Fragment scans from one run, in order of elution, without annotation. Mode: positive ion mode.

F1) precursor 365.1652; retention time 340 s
• 243.098,17
• 335.893,16
• 363.158,100

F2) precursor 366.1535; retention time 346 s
• 105.031,100
• 243.099,95
• 295.867,100
• 325.162,100
• 343.891,81

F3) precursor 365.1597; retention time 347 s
• 97.037,38
• 201.945,32
• 230.141,27
• 243.092,32
• 315.247,28
• 323.157,28
• 363.157,100
• 363.254,51

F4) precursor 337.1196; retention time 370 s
• 160.998,93
• 172.125,85
• 183.933,78
• 197.877,70
• 206.965,89
• 257.014,100
• 269.077,78
• 285.059,82
• 296.870,85
• 321.148,74
• 335.139,78

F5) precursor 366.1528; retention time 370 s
• 142.900,91
• 197.981,83
• 240.865,100
• 243.101,70
• 280.020,83

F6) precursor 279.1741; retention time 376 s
• 121.025,7
• 121.060,7
• 149.023,100
• 150.028,21
• 151.024,8
• 185.912,7
• 191.065,8
• 195.905,18
• 203.942,8
• 215.944,6
• 223.090,8
• 231.929,15
• 272.867,9
• 277.225,8

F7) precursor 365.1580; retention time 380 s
• 116.064,73
• 192.944,67
• 243.095,100
• 247.030,80
• 279.338,70
• 287.040,80
• 363.204,57

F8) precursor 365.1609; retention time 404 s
• 113.869,100
• 133.981,90
• 243.144,100

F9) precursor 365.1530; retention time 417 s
• 107.969,100
• 110.094,52
• 141.090,52
• 160.932,45
• 171.015,48
• 173.005,50
• 281.869,52
• 313.731,45
• 345.038,43

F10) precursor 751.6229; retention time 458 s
• 115.111,55
• 159.134,68
• 175.132,45
• 218.929,53
• 233.172,47
• 292.227,58
• 387.272,55
• 534.973,53
• 546.851,63
• 597.390,50
• 743.557,39
• 749.521,100

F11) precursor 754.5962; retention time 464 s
• 108.091,8
• 115.073,8
• 115.109,15
• 117.090,16
• 173.150,14
• 174.157,13
• 231.191,8
• 233.173,8
• 291.218,10
• 328.260,8
• 347.269,8
• 743.560,13
• 746.060,10
• 746.544,12
• 751.573,75
• 752.076,100
• 752.576,82
• 753.084,15

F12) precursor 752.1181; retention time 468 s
• 115.114,43
• 117.089,22
• 135.005,20
• 159.141,20
• 173.153,100
• 174.157,25
• 195.994,22
• 231.193,21
• 272.699,23
• 299.149,19
• 301.216,20
• 338.229,23
• 350.254,22
• 430.878,19
• 565.657,26
• 685.859,24
• 733.655,20
• 743.062,28

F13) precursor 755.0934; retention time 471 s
• 99.082,12
• 115.112,21
• 117.091,22
• 118.095,7
• 173.153,43
• 176.134,8
• 193.140,12
• 231.196,17
• 327.766,8
• 328.278,7
• 405.327,7
• 555.547,7
• 744.555,10
• 751.570,66
• 752.075,100
• 752.580,44
• 753.082,47
• 753.574,7

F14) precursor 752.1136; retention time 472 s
• 101.098,29
• 115.110,47
• 117.090,94
• 173.153,100
• 175.133,47
• 231.193,37
• 243.171,47
• 269.723,31
• 275.147,28
• 278.827,25
• 280.922,36
• 356.783,37
• 405.307,36
• 645.137,27
• 677.488,30
• 743.054,57
• 743.551,28
• 744.572,27

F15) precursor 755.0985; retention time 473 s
• 115.111,9
• 173.154,8
• 231.191,5
• 233.175,4
• 289.235,7
• 356.777,4
• 371.232,4
• 400.176,4
• 737.536,4
• 743.068,5
• 743.561,6
• 745.550,4
• 751.571,45
• 752.073,100
• 752.573,52
• 753.077,20
• 753.516,5
• 753.581,6

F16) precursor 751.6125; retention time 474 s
• 117.092,28
• 173.152,100
• 174.155,28
• 214.159,37
• 231.195,70
• 233.174,62
• 243.174,34
• 250.201,43
• 255.150,27
• 269.721,37
• 270.221,37
• 289.237,33
• 298.738,29
• 301.213,40
• 311.219,28
• 327.763,30
• 330.237,35
• 743.562,33

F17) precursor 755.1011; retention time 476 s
• 115.113,13
• 117.090,10
• 173.153,10
• 174.160,5
• 175.129,5
• 231.194,12
• 233.172,11
• 269.719,5
• 347.276,6
• 365.129,6
• 743.559,9
• 746.036,6
• 751.571,70
• 752.074,100
• 752.576,63
• 752.754,9
• 753.080,32
• 753.586,11

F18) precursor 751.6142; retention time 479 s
• 115.111,39
• 116.111,13
• 117.091,38
• 173.154,100
• 174.156,21
• 175.133,24
• 231.197,17
• 233.175,16
• 241.201,13
• 348.282,16
• 365.138,13
• 367.358,12
• 371.236,12
• 427.307,15
• 429.287,19
• 731.030,13
• 743.061,30
• 744.070,23

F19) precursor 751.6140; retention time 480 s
• 99.080,18
• 101.093,16
• 115.111,33
• 117.090,18
• 173.152,100
• 175.132,27
• 231.197,32
• 233.177,38
• 289.240,18
• 327.763,18
• 349.254,16
• 356.779,15
• 735.525,15
• 743.056,22
• 743.566,27
• 744.069,38
• 745.534,24
• 746.041,16

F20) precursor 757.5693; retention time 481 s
• 115.111,6
• 117.056,5
• 117.092,5
• 173.154,11
• 189.965,4
• 243.174,5
• 272.197,4
• 301.213,5
• 337.096,5
• 365.138,4
• 371.235,6
• 383.911,4
• 737.512,5
• 745.525,6
• 754.050,60
• 754.553,100
• 755.052,54
• 755.549,26

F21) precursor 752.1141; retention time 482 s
• 101.098,22
• 115.111,76
• 117.090,57
• 173.153,100
• 174.158,27
• 175.133,48
• 231.198,22
• 289.234,21
• 347.290,23
• 365.139,21
• 369.265,37
• 370.263,32
• 387.276,23
• 407.310,29
• 743.064,84
• 744.074,32
• 745.533,22
• 746.039,26

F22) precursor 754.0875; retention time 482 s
• 115.110,6
• 116.116,3
• 117.090,6
• 173.153,16
• 174.155,3
• 231.196,6
• 289.238,2
• 371.239,3
• 481.383,2
• 743.059,5
• 743.563,5
• 744.070,4
• 750.566,2
• 750.600,3
• 751.572,100
• 751.693,2
• 752.075,82
• 752.578,49

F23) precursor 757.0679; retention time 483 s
• 115.110,5
• 117.088,4
• 173.153,8
• 231.195,8
• 365.138,4
• 371.249,6
• 372.240,4
• 427.310,4
• 737.534,4
• 746.032,5
• 753.077,15
• 753.575,4
• 753.884,5
• 754.051,100
• 754.474,4
• 754.553,68
• 755.049,39
• 755.557,26

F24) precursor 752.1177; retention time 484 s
• 115.111,53
• 116.116,15
• 117.090,51
• 173.154,100
• 174.157,18
• 193.149,14
• 231.196,30
• 233.174,53
• 269.724,22
• 289.238,15
• 311.224,18
• 387.268,18
• 405.316,22
• 429.287,33
• 743.063,56
• 743.562,51
• 744.056,18
• 749.704,16

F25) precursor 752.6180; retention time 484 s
• 115.111,97
• 117.090,80
• 173.152,100
• 174.158,31
• 175.131,70
• 231.195,75
• 233.174,40
• 337.109,26
• 371.254,29
• 427.314,26
• 487.328,26
• 617.414,24
• 677.493,31
• 743.062,72
• 743.560,58
• 744.046,27
• 744.080,41
• 751.072,26

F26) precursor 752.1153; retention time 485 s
• 115.112,100
• 116.115,19
• 117.091,94
• 157.122,29
• 173.153,88
• 174.155,22
• 175.136,58
• 231.194,51
• 233.174,54
• 255.163,22
• 291.209,18
• 337.108,18
• 371.238,20
• 563.383,18
• 658.822,18
• 743.052,35
• 743.566,30
• 744.066,21

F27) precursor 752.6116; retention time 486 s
• 101.098,16
• 115.112,92
• 117.092,71
• 157.122,11
• 173.154,100
• 175.133,15
• 231.194,22
• 233.178,14
• 311.215,14
• 313.198,13
• 338.719,17
• 371.245,21
• 387.275,12
• 733.494,13
• 743.059,20
• 743.560,26
• 744.063,19
• 745.536,11

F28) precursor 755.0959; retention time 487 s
• 115.110,45
• 117.092,45
• 173.154,100
• 174.156,21
• 214.154,43
• 231.195,62
• 232.197,19
• 233.173,35
• 269.722,30
• 272.197,43
• 272.703,22
• 289.239,20
• 347.281,20
• 405.319,21
• 744.065,23
• 751.579,80
• 752.075,99
• 752.578,62

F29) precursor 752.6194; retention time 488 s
• 115.111,48
• 117.092,38
• 145.121,9
• 173.154,100
• 174.156,11
• 175.135,15
• 231.198,29
• 233.175,16
• 251.183,10
• 311.218,10
• 356.784,10
• 406.332,12
• 619.426,9
• 743.052,28
• 743.562,22
• 744.066,21
• 746.040,12
• 749.505,9

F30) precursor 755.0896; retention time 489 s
• 115.112,7
• 117.091,4
• 173.154,10
• 231.196,3
• 298.742,2
• 365.136,3
• 369.278,2
• 371.237,3
• 743.065,5
• 743.566,2
• 744.065,5
• 746.039,2
• 751.573,79
• 752.076,100
• 752.486,2
• 752.574,62
• 753.073,20
• 753.573,9

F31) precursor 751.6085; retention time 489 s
• 115.112,75
• 117.092,57
• 150.978,12
• 173.152,100
• 175.131,14
• 231.196,37
• 233.174,31
• 289.235,20
• 349.247,16
• 369.256,12
• 371.240,12
• 429.280,18
• 488.329,16
• 513.875,13
• 743.058,26
• 743.558,27
• 745.128,20
• 745.529,24

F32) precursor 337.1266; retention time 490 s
• 107.971,100
• 141.121,55
• 288.906,36

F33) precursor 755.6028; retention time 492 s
• 115.112,6
• 117.090,6
• 173.152,15
• 175.135,3
• 231.193,6
• 233.179,3
• 289.235,3
• 290.241,3
• 371.236,3
• 743.548,3
• 751.434,3
• 751.571,36
• 752.075,51
• 752.572,40
• 753.074,19
• 753.501,3
• 753.575,6
• 754.051,100

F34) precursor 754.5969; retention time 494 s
• 173.154,87
• 214.156,50
• 231.195,61
• 232.198,25
• 233.173,42
• 243.175,36
• 269.719,30
• 272.196,40
• 289.236,23
• 298.741,24
• 299.241,26
• 347.278,24
• 405.324,28
• 743.048,32
• 751.574,100
• 752.076,97
• 752.575,67
• 753.080,30

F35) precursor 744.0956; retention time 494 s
• 115.111,46
• 117.090,63
• 173.154,100
• 174.153,31
• 175.130,33
• 231.190,66
• 232.198,34
• 233.174,63
• 269.722,28
• 298.743,57
• 307.748,36
• 327.764,58
• 328.763,25
• 347.278,29
• 356.782,31
• 365.791,36
• 385.800,27
• 735.547,24

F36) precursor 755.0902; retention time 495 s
• 115.112,10
• 117.090,7
• 173.153,19
• 231.198,5
• 233.173,6
• 369.254,4
• 466.860,5
• 743.044,4
• 744.053,5
• 744.562,4
• 747.626,3
• 751.572,53
• 752.075,100
• 752.405,4
• 752.490,4
• 752.576,51
• 753.076,29
• 753.586,9

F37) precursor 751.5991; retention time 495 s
• 115.112,50
• 117.091,63
• 173.154,100
• 175.130,33
• 220.186,16
• 231.194,30
• 233.175,39
• 289.236,17
• 291.216,24
• 365.135,29
• 371.238,19
• 429.287,20
• 537.186,18
• 743.066,31
• 743.567,27
• 744.040,19
• 745.522,17
• 746.028,22

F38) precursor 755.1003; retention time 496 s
• 115.111,39
• 173.153,100
• 214.156,39
• 231.196,49
• 243.177,32
• 269.720,28
• 270.224,18
• 272.198,32
• 289.235,28
• 298.740,22
• 301.216,33
• 327.759,29
• 356.776,21
• 743.058,19
• 751.574,51
• 752.074,82
• 752.576,64
• 753.071,20

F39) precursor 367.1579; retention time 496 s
• 197.978,9
• 243.101,13
• 364.980,8
• 365.135,100

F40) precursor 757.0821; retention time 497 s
• 115.114,4
• 173.152,10
• 231.190,5
• 366.288,4
• 369.263,5
• 388.276,3
• 389.266,4
• 429.278,5
• 563.381,4
• 621.412,4
• 641.460,4
• 746.543,5
• 753.077,4
• 753.588,5
• 754.052,66
• 754.553,100
• 755.055,47
• 755.552,30

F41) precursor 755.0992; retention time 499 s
• 115.111,19
• 117.091,15
• 173.154,21
• 175.132,8
• 231.191,7
• 233.173,9
• 270.733,6
• 365.136,6
• 743.556,6
• 744.072,6
• 745.529,6
• 746.516,7
• 751.570,79
• 752.075,100
• 752.575,84
• 752.781,6
• 753.076,28
• 753.568,7

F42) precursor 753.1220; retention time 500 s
• 115.111,7
• 117.091,12
• 173.155,24
• 174.159,5
• 231.194,7
• 233.171,4
• 272.198,3
• 311.215,3
• 327.752,4
• 360.807,3
• 365.137,4
• 444.336,3
• 743.078,4
• 743.561,4
• 745.154,4
• 745.545,5
• 746.032,4
• 751.572,100

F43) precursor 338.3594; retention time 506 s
• 114.092,25
• 115.098,27
• 128.103,26
• 133.090,37
• 151.107,36
• 163.149,23
• 169.190,28
• 177.156,26
• 184.889,28
• 193.195,21
• 214.981,23
• 219.217,33
• 254.281,25
• 268.255,21
• 291.894,25
• 303.318,27
• 321.314,100
• 323.315,23

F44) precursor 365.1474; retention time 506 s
• 107.966,39
• 158.964,97
• 196.128,67
• 226.955,64
• 243.103,100
• 293.217,67

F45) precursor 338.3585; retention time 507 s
• 107.967,50
• 125.148,53
• 191.181,58
• 215.069,50
• 231.945,58
• 321.310,100

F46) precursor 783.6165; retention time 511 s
• 115.110,9
• 117.096,8
• 174.157,8
• 175.132,7
• 185.135,9
• 289.210,8
• 291.218,10
• 334.819,9
• 365.137,9
• 718.746,11
• 772.582,8
• 775.049,8
• 780.504,9
• 780.595,74
• 781.097,100
• 781.602,39
• 781.838,9
• 782.104,19

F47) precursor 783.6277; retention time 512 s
• 115.110,37
• 117.091,19
• 123.941,14
• 157.114,11
• 173.156,13
• 175.126,11
• 176.136,12
• 177.114,15
• 217.079,11
• 231.201,13
• 365.134,17
• 697.620,12
• 779.511,13
• 780.594,93
• 781.010,17
• 781.095,100
• 781.597,59
• 782.096,40

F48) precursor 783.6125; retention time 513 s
• 115.112,8
• 117.089,9
• 135.100,7
• 157.122,9
• 173.154,17
• 175.134,12
• 185.136,7
• 231.191,6
• 233.177,14
• 234.182,9
• 328.263,7
• 535.446,7
• 772.089,7
• 772.575,9
• 780.594,100
• 781.094,74
• 781.594,60
• 782.090,12

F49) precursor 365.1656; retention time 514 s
• 101.057,93
• 158.962,67
• 293.172,78
• 320.286,89
• 348.325,85
• 360.206,100
• 361.381,74

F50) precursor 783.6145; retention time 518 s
• 115.110,10
• 117.090,17
• 173.154,21
• 175.133,7
• 185.141,4
• 231.195,6
• 233.178,9
• 235.072,4
• 291.213,6
• 487.329,4
• 772.063,9
• 772.566,10
• 779.894,4
• 780.594,97
• 780.794,4
• 781.097,100
• 781.599,59
• 782.100,25

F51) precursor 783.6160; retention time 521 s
• 115.112,8
• 117.090,8
• 173.153,20
• 174.159,6
• 175.131,3
• 217.179,2
• 231.195,6
• 289.237,3
• 347.280,4
• 369.254,2
• 485.348,2
• 772.082,3
• 772.578,6
• 780.595,100
• 780.713,2
• 781.097,97
• 781.598,51
• 782.105,19

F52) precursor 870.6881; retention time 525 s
• 115.111,23
• 118.093,10
• 145.124,10
• 173.154,40
• 214.154,17
• 233.173,17
• 251.180,10
• 269.726,10
• 291.225,10
• 352.860,10
• 370.268,12
• 552.122,10
• 859.141,18
• 867.656,100
• 868.160,100
• 868.269,10
• 868.660,90
• 869.157,42

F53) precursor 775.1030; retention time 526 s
• 115.112,25
• 117.091,19
• 173.153,35
• 174.156,10
• 175.132,12
• 231.194,35
• 233.175,17
• 289.234,13
• 298.742,10
• 308.237,11
• 327.763,18
• 328.264,11
• 349.262,14
• 357.283,11
• 772.080,82
• 772.583,100
• 773.084,44
• 773.591,31

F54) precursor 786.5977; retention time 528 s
• 115.110,9
• 173.151,8
• 176.135,3
• 233.170,2
• 272.198,3
• 313.197,2
• 369.262,2
• 371.239,6
• 387.263,2
• 427.304,4
• 679.494,3
• 782.592,3
• 783.070,80
• 783.574,100
• 784.076,66
• 784.182,2
• 784.573,31
• 785.078,5

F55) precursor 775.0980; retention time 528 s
• 115.112,13
• 117.090,11
• 173.153,69
• 175.132,11
• 231.196,22
• 232.193,7
• 233.173,18
• 269.719,8
• 272.194,10
• 289.237,10
• 291.213,10
• 298.739,12
• 356.780,9
• 415.318,8
• 772.077,54
• 772.581,100
• 773.081,43
• 773.587,13

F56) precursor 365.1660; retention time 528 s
• 107.967,91
• 141.116,100
• 230.944,100
• 241.037,87

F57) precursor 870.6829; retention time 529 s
• 115.111,4
• 173.153,11
• 175.160,3
• 185.137,3
• 215.162,5
• 228.203,4
• 231.197,4
• 233.173,4
• 371.237,4
• 785.546,3
• 786.051,4
• 859.148,6
• 859.707,4
• 867.570,4
• 867.655,93
• 868.156,100
• 868.659,79
• 869.160,21

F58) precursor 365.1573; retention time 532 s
• 107.964,85
• 129.982,73
• 144.987,77
• 158.969,100
• 165.095,73
• 184.154,81
• 347.276,77

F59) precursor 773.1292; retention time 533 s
• 115.110,33
• 117.090,40
• 173.154,100
• 174.156,24
• 175.131,65
• 231.195,57
• 233.176,40
• 269.717,28
• 289.231,24
• 291.214,27
• 298.740,51
• 299.237,48
• 308.238,23
• 327.766,39
• 347.280,40
• 356.784,29
• 368.258,28
• 443.837,26

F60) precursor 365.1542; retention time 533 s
• 107.964,83
• 197.980,88
• 277.934,83
• 282.814,79
• 297.076,100
• 363.210,62

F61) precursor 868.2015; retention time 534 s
• 115.111,58
• 116.111,19
• 117.092,51
• 118.094,19
• 157.116,20
• 158.125,22
• 173.153,100
• 174.158,34
• 175.129,29
• 231.197,64
• 233.170,23
• 291.219,24
• 324.316,20
• 407.310,20
• 758.301,20
• 785.559,35
• 859.158,38
• 860.784,25

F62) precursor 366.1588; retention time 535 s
• 129.986,100
• 158.971,100
• 255.077,100

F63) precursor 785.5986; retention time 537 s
• 115.112,6
• 117.091,3
• 173.153,6
• 231.195,4
• 233.170,2
• 255.157,2
• 429.280,3
• 781.097,3
• 781.602,11
• 782.096,10
• 782.605,7
• 783.072,100
• 783.573,85
• 784.076,49

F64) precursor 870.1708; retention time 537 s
• 115.110,7
• 117.089,6
• 173.153,9
• 175.132,5
• 214.157,4
• 233.172,7
• 289.232,4
• 313.199,4
• 369.264,4
• 429.273,4
• 785.545,4
• 786.064,3
• 853.590,3
• 859.649,6
• 867.655,100
• 868.158,88
• 868.543,3
• 868.663,46

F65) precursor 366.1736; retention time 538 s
• 133.088,100
• 184.886,88
• 193.118,96
• 244.106,88

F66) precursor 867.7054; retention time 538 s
• 115.112,41
• 117.090,58
• 173.154,100
• 174.153,35
• 175.132,29
• 231.195,33
• 233.174,59
• 234.178,39
• 243.176,53
• 269.719,32
• 289.233,41
• 292.227,23
• 298.736,34
• 327.760,34
• 385.801,33
• 478.004,24
• 540.415,28
• 862.215,23

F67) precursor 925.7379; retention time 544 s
• 115.113,6
• 117.093,7
• 125.097,5
• 185.135,6
• 214.151,6
• 250.906,7
• 407.298,6
• 420.785,5
• 429.266,5
• 440.752,6
• 491.777,6
• 554.703,6
• 728.554,6
• 841.350,6
• 922.004,100
• 923.008,27
• 924.027,11
• 924.115,6

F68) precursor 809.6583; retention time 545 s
• 100.981,57
• 117.089,53
• 157.128,70
• 173.152,100
• 175.132,55
• 185.135,50
• 231.196,80
• 232.206,65
• 233.174,70
• 289.239,80
• 293.707,70
• 414.929,60
• 522.706,57
• 554.424,55
• 560.398,55
• 643.789,60
• 802.570,70
• 807.608,55

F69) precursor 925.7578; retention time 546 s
• 99.084,6
• 175.135,12
• 192.944,7
• 214.151,6
• 215.188,7
• 227.201,7
• 233.164,6
• 233.201,7
• 270.723,8
• 337.115,7
• 338.116,7
• 606.765,6
• 741.902,6
• 881.618,7
• 922.013,100
• 923.015,40
• 923.177,11
• 924.003,16

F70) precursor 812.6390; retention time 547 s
• 108.080,7
• 116.120,7
• 117.092,27
• 173.154,27
• 175.135,7
• 185.134,8
• 233.177,22
• 269.870,7
• 301.237,8
• 425.297,8
• 438.785,8
• 618.468,7
• 809.614,100
• 809.782,7
• 810.121,89
• 810.621,86
• 810.770,8
• 811.117,51

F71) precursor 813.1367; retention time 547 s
• 99.082,8
• 115.110,11
• 117.092,21
• 173.153,47
• 231.196,10
• 233.174,17
• 289.237,9
• 327.223,6
• 387.272,7
• 660.462,7
• 801.105,11
• 808.382,6
• 809.276,8
• 809.611,99
• 810.118,100
• 810.615,75
• 811.125,42
• 811.624,19

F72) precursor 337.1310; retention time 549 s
• 301.202,100
• 335.296,100

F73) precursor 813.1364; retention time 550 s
• 115.111,7
• 117.092,6
• 173.153,14
• 175.132,4
• 214.154,4
• 231.197,8
• 233.175,3
• 429.286,4
• 445.315,5
• 735.526,3
• 801.102,5
• 801.610,4
• 802.097,4
• 809.617,78
• 810.117,100
• 810.620,48
• 811.122,32
• 811.622,15

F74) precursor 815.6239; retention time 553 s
• 115.112,7
• 117.091,8
• 173.153,15
• 174.159,4
• 231.194,5
• 313.202,4
• 369.255,4
• 372.242,5
• 387.275,5
• 429.285,4
• 543.378,4
• 811.629,6
• 812.092,100
• 812.594,97
• 812.761,4
• 813.094,69
• 813.594,39
• 814.098,15

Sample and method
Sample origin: Homo sapiens
MS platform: maXis
Study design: Skin swabs from two human subjects were collected over a grid of body sites and time points to map molecules across the skin surface. Beauty products, chemical standards, cosmetic ingredients, human cells and microbe extracts were run as references for molecular networking.
Preparation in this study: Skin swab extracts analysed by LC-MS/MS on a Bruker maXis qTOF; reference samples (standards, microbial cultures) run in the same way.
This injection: material: skin swab
Study: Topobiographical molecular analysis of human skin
